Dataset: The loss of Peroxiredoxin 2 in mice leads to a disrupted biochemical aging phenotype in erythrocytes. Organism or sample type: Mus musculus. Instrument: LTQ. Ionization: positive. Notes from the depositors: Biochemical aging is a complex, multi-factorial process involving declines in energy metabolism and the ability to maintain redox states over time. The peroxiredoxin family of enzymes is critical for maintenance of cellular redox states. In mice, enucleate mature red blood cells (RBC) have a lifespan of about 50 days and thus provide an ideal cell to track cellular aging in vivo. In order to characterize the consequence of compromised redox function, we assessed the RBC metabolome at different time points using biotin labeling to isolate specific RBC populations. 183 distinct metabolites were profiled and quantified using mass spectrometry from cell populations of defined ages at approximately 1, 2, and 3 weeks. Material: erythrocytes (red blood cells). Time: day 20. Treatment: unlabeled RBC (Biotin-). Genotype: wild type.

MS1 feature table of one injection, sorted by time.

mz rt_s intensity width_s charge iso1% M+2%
790.3 313 5.1e4 3 1 77 -
344.2 313 4.6e4 4 - - -
237.2 313 3.5e4 5 - - -
741.5 313 2.8e4 4 - - -
236.2 313 2.6e4 4 - - -
723.3 313 2.3e4 2 - - -
492.1 313 1.7e4 4 - - -
118.9 313 1.0e4 3 - - -
320.2 313 6.5e4 2 - - -
235.2 313 4.8e4 5 - - -
239.2 313 4.5e4 15 - - -
281.3 313 4.1e4 2 - - -
172.3 313 3.5e4 10 - - -
802.8 313 3.2e4 4 - - -
224.1 313 3.1e4 3 - - -
465.2 313 2.0e4 2 - - -
493.0 313 1.3e4 3 - - -
830.6 314 5.4e4 2 - - -
283.2 314 4.4e4 6 - - -
781.6 314 3.8e4 4 1 58 -
473.4 314 3.3e4 3 1 26 -
528.3 314 2.9e4 6 - - -
284.2 314 2.8e4 6 - - -
551.2 314 2.7e4 2 - - -
772.0 314 2.5e4 5 - - -
802.3 314 2.3e4 4 - - -
660.3 314 8.0e4 2 1 45 -
366.3 314 6.4e4 4 - - -
466.1 314 3.8e4 4 - - -
819.7 314 3.5e4 2 - - -
679.5 314 3.2e4 5 - - -
495.5 314 3.1e4 5 - - -
841.1 314 3.1e4 4 - - -
818.5 314 2.9e4 2 - - -
689.5 314 2.9e4 4 1 69 -
504.4 314 2.7e4 5 - - -
439.0 314 2.7e4 4 - - -
759.4 314 2.6e4 2 - - -
253.3 314 2.6e4 4 - - -
618.6 314 2.6e4 7 - - -
658.2 314 2.5e4 2 - - -
249.3 314 2.3e4 11 - - -
580.2 314 2.3e4 4 - - -
767.3 314 2.3e4 2 - - -
563.3 314 2.2e4 2 - - -
444.2 314 2.1e4 2 - - -
494.5 314 1.9e4 6 - - -
219.3 314 1.9e4 3 - - -
664.7 314 1.9e4 2 - - -
711.5 314 1.8e4 3 - - -
709.8 314 1.8e4 8 - - -
714.5 314 1.6e4 3 - - -
146.1 314 1.4e4 3 - - -
259.3 314 5.6e4 5 - - -
265.3 314 4.6e4 3 - - -
270.2 314 3.2e4 8 - - -
719.7 314 3.1e4 3 - - -
242.2 314 2.8e4 4 - - -
787.5 314 2.3e4 3 - - -
437.8 314 2.1e4 2 - - -
365.2 315 6.8e4 2 - - -
805.3 315 3.5e4 2 - - -
408.3 315 3.5e4 2 - - -
263.2 315 2.3e4 4 - - -
452.0 315 2.2e4 2 - - -
518.3 315 2.0e4 5 - - -
701.2 315 1.9e4 2 - - -
493.4 315 1.6e4 4 - - -
213.2 315 6.0e4 6 - - -
590.1 315 3.8e4 2 - - -
866.6 315 2.3e4 3 - - -
449.0 315 2.2e4 4 - - -
266.3 315 2.1e4 4 - - -
904.2 315 1.7e4 5 - - -
148.4 315 1.4e4 4 - - -
543.6 315 1.4e4 5 - - -
272.1 316 7.6e4 2 - - -
454.2 316 6.5e4 2 - - -
412.6 316 5.5e4 4 - - -
674.3 316 4.3e4 3 - - -
788.5 316 3.8e4 3 - - -
174.2 316 3.4e4 13 - - -
277.2 316 3.4e4 5 - - -
453.3 316 3.1e4 6 - - -
787.0 316 2.8e4 2 - - -
520.3 316 2.2e4 4 - - -
572.3 316 2.2e4 11 - - -
530.2 316 1.7e4 5 - - -
637.9 316 1.7e4 2 - - -
676.2 316 1.4e4 5 - - -
631.1 316 1.2e4 3 - - -
255.2 316 4.6e4 13 - - -
828.6 316 4.0e4 2 1 51 -
837.7 316 3.5e4 2 - - -
269.3 316 3.1e4 7 - - -
737.8 316 3.1e4 3 - - -
160.4 316 3.1e4 4 - - -
124.2 316 2.8e4 6 - - -
573.5 316 2.5e4 3 - - -
595.1 316 1.5e4 2 - - -
